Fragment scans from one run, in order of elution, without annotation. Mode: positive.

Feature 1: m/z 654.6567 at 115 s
196.153   1000 | 210.017   575 | 210.210   529 | 211.027   243 | 214.077   742 | 228.069   618 | 419.232   333 | 441.131   530 |
458.679   305 | 541.250   485 | 542.254   269 | 571.679   305 | 587.928   229 | 590.913   288 | 606.697   227 | 607.877   345 |
611.007   233 | 612.344   368 | 621.647   424 | 626.333   407 | 634.266   231 | 636.866   253

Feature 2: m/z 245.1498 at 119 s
114.991   90 | 120.047   633 | 132.022   131 | 144.059   85 | 149.081   126 | 155.022   94 | 169.101   200 | 174.022   125 |
175.053   166 | 183.068   1000 | 183.983   165 | 186.120   449 | 199.122   106 | 215.272   117 | 216.146   106 | 217.093   826 |
217.226   84 | 224.938   139 | 227.173   280 | 227.841   94 | 227.974   71 | 235.897   69

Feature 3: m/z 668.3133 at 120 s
196.112   244 | 210.113   1000 | 211.107   147 | 214.096   198 | 228.090   285 | 429.876   91 | 441.228   126 | 503.210   92 |
541.336   209 | 555.123   123 | 571.991   126 | 577.480   100 | 587.651   100 | 593.777   75 | 629.235   87 | 631.083   84 |
639.968   87 | 649.460   80 | 651.117   77 | 651.460   111 | 663.991   118 | 665.366   105

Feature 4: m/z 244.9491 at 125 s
116.989   167 | 120.111   1000 | 132.915   229 | 134.985   134 | 156.990   94 | 182.938   397 | 183.117   157 | 184.019   467 |
187.063   207 | 196.959   72 | 199.044   146 | 200.017   108 | 201.084   119 | 209.131   190 | 214.998   193 | 215.180   175 |
217.035   660 | 217.269   73 | 224.961   66 | 226.053   92 | 227.047   450 | 229.085   99

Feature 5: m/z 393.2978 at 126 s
149.065   129 | 212.932   116 | 243.104   121 | 251.166   303 | 253.081   130 | 267.116   405 | 268.144   1000 | 269.032   259 |
270.106   164 | 281.171   149 | 294.054   115 | 305.053   116 | 322.292   199 | 323.360   189 | 336.155   290 | 352.180   281 |
370.156   138 | 371.308   225 | 372.459   251 | 374.908   225 | 376.389   384 | 377.204   246

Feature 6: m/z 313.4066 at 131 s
109.088   96 | 116.991   36 | 123.126   54 | 125.058   48 | 139.028   35 | 160.053   31 | 171.991   34 | 173.178   31 |
177.990   35 | 206.991   38 | 219.147   59 | 250.997   44 | 252.147   44 | 257.231   124 | 258.210   37 | 267.044   32 |
278.226   75 | 294.301   110 | 295.098   127 | 296.284   1000 | 297.131   83 | 310.116   33

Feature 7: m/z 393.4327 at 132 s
213.130   132 | 235.045   156 | 250.208   132 | 251.188   291 | 265.107   120 | 267.087   239 | 268.132   1000 | 269.158   277 |
280.020   150 | 291.118   100 | 295.209   109 | 308.076   203 | 322.250   117 | 323.172   121 | 332.954   112 | 335.028   117 |
349.065   120 | 374.377   103 | 375.320   265 | 376.298   221 | 377.155   166 | 390.716   110

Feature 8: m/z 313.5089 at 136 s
119.081   33 | 123.056   93 | 132.980   36 | 137.096   45 | 150.959   35 | 161.022   54 | 163.991   74 | 180.991   79 |
215.147   43 | 220.163   91 | 238.085   40 | 255.187   42 | 257.060   122 | 257.319   79 | 267.129   76 | 270.147   47 |
279.116   32 | 295.135   64 | 296.345   1000 | 297.145   68

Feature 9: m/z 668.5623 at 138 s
196.081   220 | 200.213   228 | 210.055   1000 | 210.212   251 | 228.104   697 | 338.010   258 | 455.192   291 | 506.173   261 |
541.318   401 | 570.053   206 | 573.753   308 | 581.090   249 | 604.331   201 | 604.567   217 | 605.063   318 | 627.208   236 |
631.086   218 | 638.007   263 | 640.142   358 | 641.387   232 | 649.299   231 | 650.136   249

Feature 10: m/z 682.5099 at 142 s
210.136   1000 | 211.200   194 | 228.162   365 | 234.179   203 | 382.960   137 | 459.085   118 | 472.865   154 | 512.914   129 |
555.367   375 | 568.147   177 | 587.151   131 | 617.999   137 | 625.991   109 | 635.989   108 | 641.201   299 | 645.179   122 |
645.963   108 | 654.469   137 | 655.377   117 | 661.457   128 | 663.482   149 | 664.446   110

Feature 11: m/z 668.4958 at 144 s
196.022   164 | 210.122   1000 | 211.191   96 | 214.210   139 | 228.135   168 | 441.191   139 | 443.085   93 | 542.181   95 |
583.459   96 | 593.273   128 | 603.966   144 | 604.229   101 | 605.108   125 | 605.660   198 | 610.814   145 | 621.009   119 |
622.211   105 | 622.655   135 | 639.834   111 | 640.323   183 | 653.240   103 | 660.181   155

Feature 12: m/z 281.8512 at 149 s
121.093   45 | 123.122   66 | 125.167   59 | 135.055   90 | 149.105   110 | 153.988   61 | 155.866   42 | 163.163   70 |
166.875   49 | 180.011   1000 | 180.990   134 | 182.051   172 | 191.169   59 | 198.207   47 | 220.057   47 | 245.130   119 |
247.187   374 | 248.043   49 | 261.961   38 | 262.178   54 | 263.082   53 | 265.218   267

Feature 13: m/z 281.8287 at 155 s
109.100   89 | 125.103   35 | 135.093   115 | 149.102   67 | 152.910   98 | 165.016   41 | 168.135   46 | 177.104   46 |
180.005   1000 | 181.004   66 | 182.042   123 | 211.134   36 | 212.116   35 | 225.055   39 | 245.196   146 | 247.204   427 |
248.111   45 | 251.148   35 | 252.084   52 | 263.127   183 | 264.861   36 | 265.199   485

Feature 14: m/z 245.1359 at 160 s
120.066   1000 | 121.104   97 | 135.174   45 | 158.991   53 | 161.050   87 | 163.084   46 | 164.980   160 | 167.022   47 |
172.145   86 | 183.004   735 | 184.116   58 | 185.078   53 | 186.197   458 | 187.219   48 | 197.053   49 | 198.934   72 |
200.959   98 | 215.086   178 | 217.073   556 | 225.053   207 | 228.077   43 | 241.959   52

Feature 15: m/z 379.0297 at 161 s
142.035   300 | 157.048   621 | 159.065   995 | 171.163   888 | 183.093   465 | 199.129   536 | 251.151   671 | 252.161   612 |
253.132   1000 | 255.030   375 | 269.234   296 | 270.163   384 | 293.198   510 | 309.144   423 | 335.190   290 | 338.839   306 |
342.241   301 | 350.960   299 | 361.084   471 | 361.243   326 | 362.166   463 | 363.237   399

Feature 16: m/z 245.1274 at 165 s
103.109   99 | 120.036   962 | 122.107   70 | 143.953   97 | 165.897   123 | 167.052   54 | 171.147   86 | 183.032   854 |
183.917   120 | 186.159   935 | 188.116   156 | 188.959   145 | 199.126   246 | 200.986   90 | 209.023   190 | 210.147   138 |
215.072   339 | 216.035   75 | 217.052   1000 | 225.008   376 | 225.961   237 | 227.111   222

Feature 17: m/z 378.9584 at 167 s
145.071   631 | 157.111   649 | 158.156   298 | 159.160   1000 | 171.027   235 | 197.033   232 | 243.146   282 | 251.098   545 |
252.069   393 | 253.185   839 | 254.262   238 | 267.116   271 | 279.084   254 | 294.218   254 | 308.127   240 | 309.219   236 |
315.335   258 | 334.174   289 | 355.897   293 | 358.948   281 | 361.146   490 | 376.772   286

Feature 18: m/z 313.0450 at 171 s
133.081   118 | 138.938   74 | 145.021   1000 | 165.040   99 | 177.028   970 | 177.947   91 | 185.959   91 | 188.046   627 |
206.037   78 | 207.053   108 | 221.084   92 | 223.019   97 | 237.176   182 | 251.115   76 | 252.147   97 | 276.084   81 |
294.033   96 | 294.260   275 | 295.182   93 | 295.880   196 | 296.311   996 | 301.147   85

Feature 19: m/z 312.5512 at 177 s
109.150   76 | 116.981   77 | 121.100   72 | 123.110   88 | 133.021   68 | 145.029   831 | 146.069   71 | 150.973   53 |
175.051   62 | 176.083   168 | 177.028   1000 | 187.983   778 | 189.033   40 | 213.042   49 | 218.122   61 | 277.140   70 |
293.950   66 | 294.196   54 | 295.054   92 | 295.252   81 | 296.278   51 | 298.741   54

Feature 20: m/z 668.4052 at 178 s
196.048   429 | 199.979   232 | 210.096   1000 | 212.241   172 | 228.166   431 | 428.243   204 | 429.973   263 | 441.298   196 |
455.284   228 | 506.147   194 | 541.076   260 | 555.217   184 | 583.210   227 | 593.847   202 | 604.086   296 | 607.161   176 |
621.635   228 | 631.044   195 | 636.398   293 | 649.795   185 | 650.827   536 | 658.650   282

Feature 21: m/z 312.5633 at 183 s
109.110   142 | 117.083   213 | 133.139   72 | 145.013   813 | 153.031   75 | 163.120   97 | 175.030   75 | 177.002   852 |
187.963   1000 | 189.006   73 | 206.083   89 | 207.066   121 | 213.178   123 | 235.189   75 | 241.053   80 | 266.928   86 |
280.053   102 | 293.073   75 | 294.049   113 | 295.114   127 | 296.335   115 | 307.273   94

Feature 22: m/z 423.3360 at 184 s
165.834   424 | 205.061   723 | 210.997   705 | 304.863   553 | 333.778   445 | 336.209   446 | 353.277   708 | 356.991   647 |
361.080   415 | 379.271   528 | 380.159   618 | 381.231   648 | 382.241   577 | 383.981   711 | 397.898   435 | 401.234   531 |
401.493   957 | 402.003   489 | 404.174   1000 | 406.122   867 | 406.259   531 | 407.281   536

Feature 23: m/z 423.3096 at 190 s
155.178   368 | 227.866   402 | 239.053   541 | 252.134   543 | 296.178   390 | 308.085   570 | 319.190   370 | 325.028   378 |
335.959   425 | 341.929   418 | 348.097   648 | 362.085   470 | 387.195   383 | 390.710   484 | 398.384   475 | 402.029   552 |
404.100   1000 | 406.017   500 | 406.189   431 | 407.150   479 | 418.273   376 | 419.118   606

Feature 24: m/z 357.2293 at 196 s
133.075   1000 | 145.032   596 | 176.841   96 | 177.105   348 | 188.869   121 | 189.150   105 | 195.089   109 | 207.008   136 |
239.088   210 | 251.110   417 | 263.192   212 | 269.060   213 | 270.015   105 | 278.282   118 | 295.082   263 | 313.133   593 |
319.906   121 | 337.169   159 | 338.235   244 | 339.205   306 | 340.142   113 | 341.133   121

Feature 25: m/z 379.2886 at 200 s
144.178   553 | 157.134   812 | 159.029   655 | 171.133   1000 | 172.054   743 | 197.063   986 | 198.091   506 | 211.133   438 |
245.125   569 | 251.193   804 | 253.229   467 | 265.023   491 | 268.084   701 | 293.125   453 | 334.124   567 | 337.355   466 |
343.360   483 | 360.059   520 | 362.102   443 | 362.340   509 | 374.392   612 | 377.787   447

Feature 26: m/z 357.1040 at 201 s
114.125   136 | 133.110   1000 | 145.049   707 | 151.158   199 | 163.012   255 | 177.018   186 | 195.027   167 | 207.018   511 |
239.192   144 | 243.030   285 | 251.195   442 | 263.196   124 | 269.166   172 | 286.961   159 | 295.108   143 | 313.123   290 |
337.191   201 | 338.073   433 | 338.269   155 | 339.092   370 | 339.325   172 | 340.837   189

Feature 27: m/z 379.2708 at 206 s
154.866   278 | 159.078   582 | 183.069   387 | 185.146   251 | 195.054   617 | 215.170   246 | 225.077   245 | 251.076   633 |
252.162   643 | 253.143   606 | 267.185   274 | 292.051   230 | 308.084   268 | 319.897   235 | 333.976   1000 | 336.147   242 |
339.960   321 | 360.214   362 | 360.926   221 | 361.307   299 | 362.258   295 | 365.366   280

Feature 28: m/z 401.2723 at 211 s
133.075   1000 | 134.032   64 | 145.060   594 | 146.107   71 | 163.069   143 | 177.101   302 | 188.999   273 | 189.176   79 |
190.009   90 | 195.074   349 | 207.021   245 | 215.111   203 | 239.085   153 | 251.105   531 | 295.132   306 | 313.099   523 |
314.198   71 | 339.132   240 | 357.157   664 | 358.187   140 | 383.069   174 | 385.075   99

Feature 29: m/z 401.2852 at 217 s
133.066   1000 | 134.065   92 | 145.056   545 | 151.035   105 | 163.040   114 | 177.033   423 | 189.031   366 | 195.070   448 |
207.031   321 | 215.051   323 | 216.084   76 | 239.078   279 | 251.078   679 | 295.118   418 | 296.084   71 | 313.129   631 |
338.963   64 | 339.200   137 | 357.171   634 | 358.093   71 | 382.003   69 | 383.182   196

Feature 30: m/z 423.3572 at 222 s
199.051   734 | 208.967   264 | 209.142   281 | 217.116   313 | 273.276   295 | 294.209   259 | 295.178   318 | 317.170   378 |
317.822   360 | 335.112   265 | 343.147   500 | 347.991   329 | 361.161   398 | 363.147   545 | 370.139   282 | 379.151   1000 |
380.116   474 | 381.396   520 | 385.054   421 | 393.022   273 | 405.031   848 | 405.863   528

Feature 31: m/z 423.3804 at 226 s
133.116   337 | 196.142   361 | 247.084   397 | 276.991   232 | 289.834   437 | 297.179   247 | 335.068   392 | 359.820   686 |
361.199   1000 | 361.990   201 | 377.084   238 | 379.147   510 | 380.081   445 | 380.290   275 | 386.665   377 | 391.053   213 |
393.991   364 | 400.993   226 | 403.929   728 | 404.994   647 | 406.039   279 | 420.709   397

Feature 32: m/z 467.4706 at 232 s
169.084   183 | 200.991   186 | 259.068   195 | 275.959   252 | 317.126   169 | 334.022   180 | 335.226   394 | 336.960   194 |
366.023   304 | 379.098   147 | 379.959   171 | 405.190   455 | 422.983   365 | 423.202   1000 | 424.129   282 | 425.181   132 |
430.066   228 | 449.124   405 | 449.804   137 | 449.994   224 | 456.116   133 | 461.053   180

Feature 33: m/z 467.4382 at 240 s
215.021   56 | 233.147   372 | 234.054   144 | 241.064   278 | 261.147   123 | 272.053   65 | 273.068   345 | 275.774   131 |
289.084   80 | 301.147   91 | 305.147   121 | 317.084   104 | 405.085   121 | 420.057   156 | 423.124   1000 | 424.201   827 |
427.991   180 | 447.115   69 | 448.428   229 | 449.157   276 | 450.835   167 | 451.928   60

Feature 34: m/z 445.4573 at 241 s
133.068   801 | 145.054   545 | 151.053   154 | 163.050   150 | 177.072   884 | 189.046   417 | 195.069   174 | 196.084   96 |
206.992   204 | 215.037   642 | 221.051   180 | 233.049   156 | 239.097   534 | 251.043   346 | 283.145   291 | 295.132   532 |
296.059   100 | 313.218   118 | 339.134   242 | 357.173   609 | 401.186   1000 | 427.205   165

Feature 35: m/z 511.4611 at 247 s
185.085   127 | 243.080   87 | 257.181   60 | 260.053   138 | 272.959   104 | 285.076   193 | 287.022   193 | 301.147   75 |
328.182   114 | 335.209   55 | 347.147   55 | 349.116   102 | 361.090   75 | 405.116   98 | 424.241   86 | 447.960   87 |
449.219   226 | 450.147   74 | 467.207   1000 | 468.307   296 | 493.235   178 | 503.148   178

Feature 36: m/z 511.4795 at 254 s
273.053   97 | 284.991   102 | 287.036   149 | 308.178   51 | 317.183   91 | 361.061   242 | 379.304   146 | 380.053   64 |
399.196   45 | 400.991   58 | 405.271   44 | 448.992   52 | 467.158   1000 | 468.146   136 | 469.178   173 | 487.678   40 |
492.147   52 | 492.835   123 | 493.029   90 | 493.340   74 | 501.554   76 | 509.401   60

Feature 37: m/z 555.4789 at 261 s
170.053   276 | 239.959   115 | 317.022   106 | 365.084   131 | 405.166   314 | 416.306   103 | 422.959   150 | 449.119   282 |
467.195   243 | 468.334   610 | 490.963   297 | 493.085   171 | 501.116   117 | 511.126   1000 | 511.280   123 | 512.113   602 |
520.866   169 | 536.240   221 | 537.171   407 | 537.379   115 | 538.147   384 | 538.959   295

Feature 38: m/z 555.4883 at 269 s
215.090   486 | 241.991   113 | 259.303   95 | 345.286   322 | 361.178   127 | 405.209   161 | 423.205   116 | 449.114   194 |
467.127   290 | 478.085   105 | 491.160   653 | 493.231   279 | 496.084   94 | 499.437   156 | 509.210   277 | 509.653   195 |
511.238   1000 | 512.300   246 | 518.713   90 | 536.026   236 | 537.118   369 | 542.990   125

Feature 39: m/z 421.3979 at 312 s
133.091   1000 | 145.051   281 | 170.053   332 | 177.062   359 | 214.056   337 | 236.101   376 | 236.998   291 | 239.128   235 |
258.162   327 | 280.145   288 | 283.093   334 | 295.041   269 | 321.908   326 | 327.238   532 | 339.088   277 | 371.178   403 |
376.934   255 | 384.147   314 | 399.115   381 | 402.119   796 | 402.982   284 | 411.151   254

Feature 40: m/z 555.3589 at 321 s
251.021   186 | 393.143   264 | 423.160   216 | 465.227   215 | 466.778   161 | 491.108   160 | 492.205   162 | 493.188   278 |
493.496   183 | 494.196   266 | 511.188   570 | 518.328   224 | 518.779   186 | 520.137   200 | 522.599   216 | 525.001   191 |
526.968   206 | 528.259   184 | 529.270   194 | 536.148   1000 | 537.010   356 | 547.096   160

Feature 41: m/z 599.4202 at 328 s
253.053   354 | 279.105   607 | 306.067   987 | 342.078   711 | 342.835   857 | 349.678   456 | 394.994   371 | 423.145   522 |
510.712   447 | 536.022   600 | 537.202   1000 | 538.135   376 | 554.992   572 | 555.249   938 | 556.148   485 | 559.553   469 |
562.964   719 | 579.994   539 | 581.077   932 | 582.058   511 | 582.394   507 | 589.553   350

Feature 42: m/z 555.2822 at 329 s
191.135   380 | 294.117   429 | 371.053   382 | 405.238   711 | 410.211   322 | 466.709   347 | 475.085   460 | 482.990   337 |
492.975   579 | 493.194   615 | 496.981   688 | 498.905   381 | 500.023   333 | 510.027   314 | 511.201   1000 | 521.011   395 |
524.139   549 | 527.100   396 | 535.054   362 | 536.166   865 | 537.126   920 | 538.043   588

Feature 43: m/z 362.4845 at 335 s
212.179   163 | 230.187   141 | 242.201   150 | 243.285   31 | 264.245   129 | 265.256   33 | 270.215   56 | 282.261   878 |
283.236   174 | 288.200   30 | 290.213   72 | 291.239   79 | 300.291   115 | 308.271   686 | 309.259   157 | 326.276   888 |
327.243   212 | 344.266   1000 | 345.322   163

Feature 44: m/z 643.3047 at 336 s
329.022   44 | 411.159   141 | 412.165   42 | 477.212   41 | 492.880   48 | 511.142   41 | 536.194   40 | 555.093   72 |
556.153   37 | 576.209   34 | 581.130   124 | 581.916   38 | 595.839   57 | 599.275   212 | 600.193   39 | 606.180   61 |
623.736   43 | 624.174   636 | 625.109   169 | 625.297   74 | 626.104   59 | 643.313   1000

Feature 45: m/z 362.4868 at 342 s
212.186   113 | 224.165   49 | 230.154   163 | 242.277   125 | 264.237   110 | 270.184   51 | 282.271   657 | 283.326   182 |
291.289   46 | 300.272   95 | 301.294   52 | 306.228   62 | 307.268   55 | 308.271   696 | 309.241   182 | 325.270   42 |
326.271   1000 | 327.240   224 | 342.290   63 | 343.206   43 | 344.249   969 | 345.284   133

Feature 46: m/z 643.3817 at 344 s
197.057   74 | 312.074   109 | 314.188   74 | 411.214   534 | 487.994   71 | 537.196   77 | 555.321   131 | 556.328   278 |
579.922   78 | 581.215   216 | 582.025   61 | 599.257   421 | 600.277   137 | 608.053   78 | 619.778   84 | 623.145   1000 |
624.103   834 | 624.297   81 | 625.136   343 | 625.404   95 | 627.208   65 | 641.235   70

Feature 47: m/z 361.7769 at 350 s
212.167   77 | 230.183   175 | 270.202   57 | 282.238   100 | 288.246   88 | 289.252   68 | 298.271   41 | 306.258   1000 |
307.232   225 | 308.268   112 | 316.260   69 | 324.248   310 | 325.269   93 | 326.287   291 | 327.239   40 | 342.271   429 |
343.247   84 | 344.274   255 | 345.271   40

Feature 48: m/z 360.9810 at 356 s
230.198   146 | 268.294   111 | 280.233   73 | 282.259   167 | 286.247   58 | 291.265   49 | 294.239   61 | 298.241   214 |
299.326   69 | 300.308   80 | 306.249   187 | 307.253   67 | 308.274   318 | 312.253   126 | 316.221   298 | 317.243   84 |
324.252   206 | 326.263   878 | 330.263   211 | 342.277   692 | 343.291   138 | 344.285   1000

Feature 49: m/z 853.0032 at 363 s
398.311   210 | 399.345   64 | 706.412   1000 | 707.388   521 | 708.344   168

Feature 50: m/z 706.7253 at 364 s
380.327   54 | 398.306   393 | 399.333   91 | 560.354   1000 | 561.296   409 | 562.324   67

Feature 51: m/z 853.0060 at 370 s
380.316   35 | 398.283   276 | 399.308   54 | 706.439   1000 | 707.388   532 | 708.423   140

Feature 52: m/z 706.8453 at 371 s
367.316   33 | 398.290   448 | 399.296   113 | 560.308   1000 | 561.352   482 | 562.132   36

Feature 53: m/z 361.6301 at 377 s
256.251   92 | 272.214   38 | 274.242   220 | 280.274   64 | 281.258   34 | 296.281   63 | 298.238   130 | 299.338   32 |
306.249   74 | 307.187   37 | 308.252   247 | 309.255   55 | 316.254   202 | 324.295   185 | 326.274   906 | 327.299   85 |
342.276   367 | 343.264   74 | 344.274   1000 | 345.300   70

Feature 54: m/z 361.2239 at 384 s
212.157   76 | 230.154   83 | 274.188   54 | 280.235   51 | 289.255   42 | 294.318   125 | 295.266   59 | 296.308   201 |
298.241   55 | 306.241   287 | 307.219   195 | 308.287   172 | 312.281   263 | 313.332   59 | 316.258   72 | 324.282   359 |
325.263   68 | 326.254   497 | 330.283   178 | 342.276   821 | 343.218   169 | 344.279   1000

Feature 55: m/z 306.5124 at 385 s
105.105   57 | 107.109   44 | 119.070   56 | 121.081   39 | 133.058   62 | 147.046   61 | 159.055   51 | 161.090   45 |
163.162   32 | 175.136   54 | 180.131   59 | 212.195   75 | 215.131   32 | 231.183   78 | 271.184   381 | 272.227   41 |
278.237   80 | 288.215   1000 | 289.222   452 | 290.231   46

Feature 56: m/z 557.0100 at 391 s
497.017   63 | 498.013   44 | 513.116   35 | 525.010   957 | 525.970   829 | 526.990   223 | 527.997   42 | 528.991   122 |
530.023   43 | 539.037   368 | 540.031   106 | 541.994   1000 | 542.959   343 | 543.961   87 | 555.201   51

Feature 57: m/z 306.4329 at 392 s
105.102   34 | 119.122   57 | 131.106   67 | 133.085   66 | 135.100   36 | 147.125   43 | 149.041   36 | 159.105   58 |
161.101   95 | 173.126   41 | 175.139   34 | 180.195   74 | 189.174   43 | 212.147   82 | 271.195   443 | 287.162   45 |
288.200   1000 | 289.205   353

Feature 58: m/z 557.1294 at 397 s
497.043   87 | 497.971   47 | 511.042   37 | 512.991   35 | 524.996   984 | 525.973   757 | 526.987   318 | 527.968   31 |
529.010   123 | 529.997   50 | 538.980   368 | 539.955   127 | 540.987   32 | 541.970   1000 | 542.969   397 | 543.965   130 |
555.227   198

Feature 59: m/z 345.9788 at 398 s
198.125   34 | 216.211   71 | 280.288   70 | 282.230   46 | 290.290   70 | 292.276   181 | 293.296   52 | 298.303   173 |
299.244   31 | 308.267   410 | 309.262   72 | 310.276   1000 | 311.276   178 | 326.250   478 | 327.220   102 | 328.294   941 |
329.310   206

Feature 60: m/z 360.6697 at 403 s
272.234   36 | 280.197   66 | 281.255   49 | 298.248   760 | 299.250   216 | 312.269   58 | 316.248   1000 | 317.233   168 |
324.275   94 | 330.319   59 | 341.260   44 | 342.252   468 | 343.237   54

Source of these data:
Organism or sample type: Fungi
Acquired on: amaZon X
Preparation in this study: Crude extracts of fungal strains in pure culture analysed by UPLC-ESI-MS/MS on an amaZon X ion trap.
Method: UPLC-ESI-MS/MS, amaZon X
Material: crude extract of pure fungal culture
Setting: root endosphere isolate
Title: Metabolomics-based chemotaxonomy of root endophytic fungi - UPLC-ESI-MS/MS dataset
Tags: Endophytes, Fungi
Accession: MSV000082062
